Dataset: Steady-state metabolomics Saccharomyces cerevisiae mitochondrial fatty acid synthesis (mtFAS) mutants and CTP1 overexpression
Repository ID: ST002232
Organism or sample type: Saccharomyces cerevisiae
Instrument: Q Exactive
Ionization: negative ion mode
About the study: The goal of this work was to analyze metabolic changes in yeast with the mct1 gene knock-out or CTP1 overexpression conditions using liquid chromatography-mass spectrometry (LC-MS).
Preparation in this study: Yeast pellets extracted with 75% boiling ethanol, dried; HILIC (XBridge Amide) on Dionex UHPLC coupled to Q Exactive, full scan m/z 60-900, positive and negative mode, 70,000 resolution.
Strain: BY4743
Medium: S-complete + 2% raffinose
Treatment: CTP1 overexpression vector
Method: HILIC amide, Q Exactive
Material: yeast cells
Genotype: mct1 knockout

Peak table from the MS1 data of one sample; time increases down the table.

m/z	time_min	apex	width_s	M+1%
161.047	5.37	6.6e6	7	-
182.047	5.37	5.9e6	7	-
108.021	5.37	5.6e6	7	-
82.030	5.37	5.6e6	9	-
170.047	5.37	5.5e6	4	-
117.021	5.37	4.9e6	6	-
187.074	5.37	4.2e6	8	-
99.020	5.37	3.8e6	7	-
132.021	5.37	3.3e6	4	-
576.342	5.37	3.0e6	6	-
84.029	5.37	2.4e6	8	-
102.010	5.37	2.2e6	7	-
197.058	5.37	2.2e6	6	-
77.014	5.37	2.0e6	7	-
135.057	5.37	1.9e6	7	-
133.016	5.37	1.7e6	2	-
154.041	5.37	1.5e6	7	-
108.034	5.37	1.3e6	12	-
228.101	5.37	1.3e6	4	-
149.047	5.37	8.4e6	9	-
141.021	5.37	3.6e6	4	-
81.046	5.37	3.0e6	8	-
279.039	5.39	6.2e6	1	-
82.041	5.39	4.9e6	2	-
238.085	5.39	3.0e6	8	-
281.036	5.39	2.4e6	2	-
305.127	5.39	1.7e6	6	-
280.095	5.39	1.7e6	3	-
282.111	5.39	1.6e6	9	-
550.188	5.39	1.5e6	2	-
94.005	5.39	1.5e6	6	-
251.069	5.39	1.3e6	7	-
85.004	5.39	4.7e6	111	-
136.892	5.39	3.7e6	2	-
135.971	5.39	1.4e6	2	-
91.034	5.40	1.5e6	5	-
110.025	5.40	1.5e6	36	-
120.061	5.40	1.5e6	5	-
243.062	5.41	7.8e6	10	-
160.027	5.41	1.3e6	7	-
253.217	5.41	2.7e6	3	-
452.267	5.41	1.8e6	4	-
558.332	5.41	1.4e6	9	-
82.041	5.42	4.5e6	2	-
148.063	5.42	2.8e6	24	-
82.041	5.43	3.0e6	1	-
81.046	5.44	2.1e6	5	-
136.892	5.45	5.0e6	2	-
135.895	5.45	2.3e6	1	-
132.040	5.45	3.1e6	3	-
106.037	5.45	1.7e6	2	-
156.032	5.45	1.5e6	2	-
121.028	5.46	3.2e6	3	-
177.042	5.46	1.9e6	14	-
279.111	5.46	1.8e6	4	-
134.051	5.48	5.7e6	4	-
530.283	5.49	4.9e6	5	30
135.051	5.49	4.7e6	3	-
234.957	5.50	5.1e6	3	-
82.041	5.50	4.3e6	6	-
136.892	5.50	4.0e6	2	-
131.041	5.50	3.2e6	2	-
171.032	5.50	2.0e6	2	-
479.297	5.51	7.4e6	2	-
134.024	5.51	2.8e6	8	-
610.246	5.51	1.8e6	3	-
529.290	5.51	4.1e6	5	-
136.039	5.51	1.7e6	9	-
93.029	5.53	2.7e6	13	-
106.045	5.54	4.2e6	1	-
120.021	5.54	7.7e6	2	-
117.021	5.54	4.0e6	2	-
97.005	5.54	2.8e6	1	-
141.021	5.54	2.8e6	2	-
118.005	5.54	2.0e6	2	-
106.046	5.54	1.9e6	3	-
540.320	5.55	1.3e6	3	-
136.029	5.55	6.2e6	21	-
630.354	5.55	4.0e6	4	-
590.277	5.55	2.2e6	11	-
87.009	5.55	1.6e6	12	-
135.026	5.56	2.2e6	5	-
135.027	5.56	1.9e6	2	-
537.321	5.56	1.6e6	3	-
82.030	5.57	5.3e6	7	-
106.045	5.57	4.6e6	2	-
82.041	5.57	4.1e6	2	-
241.121	5.57	1.2e6	4	-
279.039	5.57	4.1e6	3	-
136.892	5.57	3.9e6	2	-
235.956	5.57	1.5e6	2	-
293.052	5.58	5.2e6	3	-
309.026	5.58	3.5e6	4	-
536.319	5.59	8.3e6	5	-
555.305	5.59	1.6e6	10	-
558.332	5.59	1.6e6	3	-
255.233	5.59	1.5e6	6	-
626.368	5.59	1.7e6	8	-
302.066	5.60	2.7e6	9	-
151.026	5.60	2.3e6	10	-
192.053	5.60	1.3e6	13	-
120.060	5.60	1.3e6	2	-
576.342	5.61	2.8e6	3	-
82.041	5.62	4.7e6	6	-
155.037	5.62	7.4e6	4	-
159.032	5.62	7.0e6	3	-
147.032	5.62	7.0e6	4	-
120.021	5.62	7.0e6	3	-
119.025	5.62	6.9e6	6	-
143.037	5.62	6.5e6	4	-
108.021	5.62	6.3e6	3	-
182.047	5.62	6.0e6	4	-
82.030	5.62	5.1e6	4	-
200.058	5.62	4.8e6	6	-
117.021	5.62	4.4e6	3	-
164.047	5.62	4.3e6	6	-
141.021	5.62	3.5e6	3	-
134.060	5.62	3.0e6	25	-
144.044	5.62	2.9e6	3	-
158.056	5.62	2.8e6	4	-
97.005	5.62	2.7e6	2	-
144.021	5.62	2.6e6	4	-
186.042	5.62	2.5e6	4	-
118.005	5.62	2.4e6	4	-
102.010	5.62	2.2e6	3	-
124.016	5.62	2.2e6	3	-
173.066	5.62	2.1e6	3	-
77.014	5.62	1.7e6	7	-
209.058	5.62	1.7e6	5	-
137.047	5.62	1.7e6	2	-
145.016	5.62	1.7e6	4	-
171.032	5.62	1.5e6	3	-
175.026	5.62	1.5e6	3	-
103.018	5.62	1.5e6	3	-
136.016	5.62	1.5e6	4	-
187.082	5.62	1.5e6	6	-
145.040	5.62	1.4e6	2	-
123.032	5.62	1.3e6	4	-
167.037	5.62	1.3e6	3	-
201.042	5.62	1.3e6	3	-
173.058	5.62	1.2e6	7	-
170.047	5.63	5.0e6	4	-
227.069	5.63	2.0e6	6	-
197.058	5.63	2.0e6	6	-
250.085	5.63	1.9e6	6	-
120.061	5.63	1.5e6	3	-
174.031	5.63	1.3e6	4	-
279.039	5.63	4.0e6	2	-
117.929	5.63	1.7e6	3	-
71.014	5.63	1.5e6	19	-
122.056	5.64	1.8e6	5	-
130.029	5.64	1.5e6	4	-
99.020	5.64	3.4e6	4	-
239.069	5.64	1.8e6	4	-
114.010	5.64	1.3e6	3	-
531.287	5.64	1.4e6	3	-
294.111	5.65	1.5e6	2	-
252.100	5.65	6.8e6	4	-
205.073	5.65	4.4e6	12	-
208.063	5.65	2.1e6	6	-
240.089	5.65	2.0e6	4	-
189.042	5.65	2.0e6	3	-
291.111	5.65	2.0e6	3	-
268.095	5.65	1.6e6	6	-
156.032	5.65	1.5e6	5	-
262.085	5.65	1.5e6	5	-
226.093	5.65	1.4e6	5	-
554.337	5.66	1.7e6	2	-
135.051	5.67	1.7e6	2	-
82.030	5.67	5.2e6	4	-
81.046	5.67	3.3e6	12	-
135.026	5.67	2.1e6	4	-
94.041	5.67	1.8e6	7	-
120.061	5.67	1.4e6	2	-
293.052	5.69	4.4e6	5	18
309.026	5.69	3.9e6	4	-
602.333	5.70	1.4e6	6	29
254.116	5.71	9.6e6	3	8
234.957	5.71	9.1e6	1	-
136.892	5.71	4.7e6	2	-
82.041	5.73	4.9e6	3	-
108.021	5.73	4.4e6	3	-
81.046	5.73	3.3e6	3	-
131.041	5.73	2.5e6	2	-
141.021	5.73	2.4e6	2	-
135.020	5.73	2.4e6	2	-
576.342	5.73	1.7e6	2	-
129.034	5.73	1.4e6	3	-
136.052	5.74	9.4e6	19	-
133.052	5.74	9.2e6	1	-
95.025	5.74	6.2e6	3	-
133.041	5.74	6.2e6	3	-
106.045	5.74	4.3e6	3	-
130.046	5.74	3.2e6	2	-
107.038	5.74	3.0e6	6	-
185.047	5.74	2.8e6	3	-
172.052	5.74	2.7e6	3	-
117.046	5.74	2.3e6	15	-
121.028	5.74	2.3e6	2	-
148.063	5.74	2.2e6	9	-
97.005	5.74	2.0e6	3	-
84.029	5.74	1.8e6	2	-
119.049	5.74	1.6e6	2	-
121.056	5.74	1.4e6	1	-
154.041	5.74	1.4e6	2	-
106.046	5.74	1.4e6	2	-
123.057	5.74	7.3e6	29	-
134.073	5.74	3.4e6	13	-
309.026	5.75	2.7e6	1	-
81.046	5.76	4.0e6	10	-
82.041	5.78	4.1e6	2	-
452.280	5.78	2.0e6	6	36
134.895	5.79	4.2e6	1	-
550.188	5.79	3.8e6	2	-
526.315	5.80	2.1e6	6	-
512.300	5.80	2.0e6	4	-
312.095	5.80	1.6e6	3	-
82.030	5.80	6.3e6	3	-
124.016	5.80	1.8e6	4	-
130.029	5.80	1.3e6	3	-
89.015	5.81	9.1e6	8	-
156.057	5.81	7.8e6	10	-
141.021	5.81	2.9e6	5	-
106.045	5.81	2.6e6	3	-
132.061	5.81	2.1e6	17	-
129.034	5.81	1.9e6	5	-
226.110	5.81	1.4e6	19	-
103.031	5.81	1.3e6	6	-
203.058	5.82	1.8e6	10	-
134.895	5.82	8.8e6	2	-
174.067	5.83	3.7e6	17	-
102.010	5.83	2.0e6	3	-
242.105	5.83	1.8e6	18	-
145.016	5.83	1.6e6	6	-
466.257	5.84	2.2e6	2	-
509.300	5.85	2.1e6	7	-
82.041	5.85	5.1e6	4	-
176.083	5.85	2.0e6	14	-
145.060	5.85	1.3e6	8	-
150.068	5.85	8.7e6	13	8
82.030	5.85	5.6e6	3	-
158.073	5.85	4.3e6	22	-
135.057	5.85	3.4e6	16	-
121.028	5.85	2.8e6	4	-
203.094	5.85	2.4e6	13	-
213.078	5.85	2.2e6	10	-
129.046	5.85	2.0e6	13	-
208.063	5.85	1.7e6	9	-
144.021	5.86	2.1e6	5	-
131.062	5.86	1.9e6	15	-
97.041	5.87	2.4e6	17	-
91.034	5.87	2.0e6	9	-
103.018	5.87	1.5e6	7	-
484.268	5.87	1.3e6	3	-
452.267	5.87	3.6e6	4	12
266.089	5.87	3.0e6	9	-
245.078	5.87	2.6e6	15	-
164.083	5.87	1.9e6	17	-
94.030	5.87	1.5e6	12	-
498.284	5.87	1.3e6	3	-
147.057	5.88	1.9e6	11	-
215.094	5.88	1.8e6	17	-
186.068	5.88	1.6e6	13	-
435.252	5.88	1.5e6	3	-
180.078	5.88	1.4e6	4	-
136.892	5.89	3.8e6	1	-
82.041	5.90	3.5e6	6	-
178.062	5.90	2.1e6	14	-
190.062	5.90	2.1e6	14	-
217.073	5.90	1.5e6	20	-
106.045	5.90	1.4e6	2	-
396.216	5.93	2.9e6	7	-
424.247	5.93	2.5e6	8	-
478.294	5.93	2.2e6	2	23
136.892	5.95	5.3e6	3	-
173.072	5.95	2.7e6	4	-
82.030	5.96	3.1e6	2	-
98.025	5.96	2.8e6	5	-
125.036	5.96	2.0e6	10	-
152.047	5.96	2.0e6	14	-
151.052	5.96	1.8e6	15	-
139.052	5.96	1.6e6	13	-
435.252	5.96	2.4e6	4	24
124.016	5.96	1.4e6	2	-
136.892	5.96	5.7e6	2	-
135.895	5.96	2.1e6	2	-
135.895	5.99	2.2e6	2	-
82.030	5.99	2.7e6	1	-
136.892	6.00	5.9e6	2	-
255.045	6.00	1.8e6	2	-
132.868	6.00	1.4e6	2	-
456.237	6.01	1.8e6	3	19
83.025	6.02	9.4e6	2	-
145.052	6.02	8.9e6	2	-
407.221	6.02	8.8e6	2	20
157.052	6.02	8.6e6	2	9
118.041	6.02	8.3e6	2	-
105.046	6.02	8.1e6	1	-
131.037	6.02	8.0e6	2	-
124.052	6.02	6.8e6	2	-
144.057	6.02	6.1e6	1	-
159.068	6.02	6.1e6	1	-
121.052	6.02	5.0e6	1	7
92.026	6.02	4.8e6	2	5
150.068	6.02	4.2e6	2	-
89.015	6.02	4.1e6	2	-
147.068	6.02	4.0e6	1	-
123.057	6.02	3.7e6	2	-
82.030	6.02	3.6e6	2	-
146.073	6.02	3.5e6	1	-
156.057	6.02	3.5e6	1	9
186.079	6.02	3.3e6	2	-
183.068	6.02	3.0e6	1	-
133.053	6.02	2.8e6	2	-
82.041	6.02	2.1e6	2	-
158.073	6.02	2.0e6	1	-
155.037	6.02	1.9e6	2	-
196.063	6.02	1.9e6	1	-
470.253	6.02	1.9e6	2	25
368.184	6.02	1.8e6	2	19
453.237	6.02	1.8e6	2	23
161.084	6.02	1.7e6	2	-
117.046	6.02	1.4e6	1	-
96.057	6.02	1.3e6	2	-
75.009	6.02	1.3e6	7	-
496.270	6.02	3.3e6	1	21
117.021	6.03	1.7e6	2	-
118.005	6.03	1.3e6	2	-
134.895	6.03	8.3e6	1	-
82.030	6.04	1.5e6	1	-
136.892	6.06	4.0e6	1	-
135.895	6.06	1.6e6	1	-
93.010	6.08	2.8e6	7	-
133.051	6.09	1.0e7	1	5
109.041	6.09	3.5e6	1	5
83.025	6.09	2.8e6	1	-
122.025	6.09	2.1e6	1	-
98.025	6.09	1.5e6	1	-
124.052	6.09	1.4e6	1	6
134.895	6.11	7.3e6	4	-
85.005	6.15	2.0e6	1	-
116.929	6.15	1.5e6	2	-
515.227	6.15	1.3e6	2	24
133.051	6.16	8.7e6	2	-
109.041	6.17	3.7e6	2	5
83.025	6.17	3.0e6	2	4
91.030	6.17	2.3e6	2	6
132.057	6.17	2.0e6	2	9
130.041	6.17	1.8e6	2	-
120.057	6.17	1.3e6	2	-
201.026	6.18	2.0e6	2	-
98.025	6.18	1.5e6	2	-
85.005	6.18	1.6e6	1	-
85.004	6.21	3.3e6	7	-
83.025	6.21	2.5e6	1	-
333.009	6.21	5.8e6	1	-
487.195	6.21	5.2e6	1	-
348.983	6.21	2.1e6	1	-
133.051	6.22	7.6e6	1	5
89.025	6.22	3.9e6	2	3
106.041	6.23	9.2e6	1	6
109.041	6.23	2.6e6	1	-
83.025	6.23	2.3e6	1	-
91.030	6.23	1.6e6	1	7
132.057	6.23	1.3e6	1	-
487.195	6.24	4.7e6	3	22
393.949	6.24	1.6e6	3	14
237.932	6.24	1.4e6	8	-
151.026	6.26	3.6e6	3	5
96.960	6.26	2.9e6	6	-
125.929	6.26	2.3e6	7	-
252.941	6.26	1.8e6	6	-
348.983	6.27	4.6e6	7	13
334.013	6.27	1.3e6	8	-
210.945	6.28	1.0e7	7	-
255.935	6.29	3.0e6	6	-
375.131	6.29	1.3e6	5	-
89.025	6.29	6.8e6	3	-
106.041	6.31	2.3e6	3	-
89.025	6.32	8.0e6	2	4
275.927	6.37	1.4e6	6	-
494.085	6.38	1.9e6	7	27
96.960	6.38	1.8e6	4	-
135.895	6.38	1.4e6	12	7
136.892	6.38	4.0e6	13	2
239.988	6.39	1.7e6	6	-
98.025	6.40	1.7e6	4	-
89.025	6.41	4.9e6	4	-
176.003	6.42	3.0e6	7	-
98.025	6.42	1.6e6	4	-
96.960	6.44	1.9e6	11	-
133.051	6.47	5.1e6	34	-
573.110	6.48	1.7e6	7	-
535.154	6.49	1.8e6	6	-
557.137	6.49	1.6e6	7	-
268.070	6.50	1.5e6	9	-
366.999	6.50	1.4e6	6	17
135.032	6.51	3.6e6	12	6
89.025	6.51	1.5e6	5	-
106.041	6.54	2.0e6	1	-
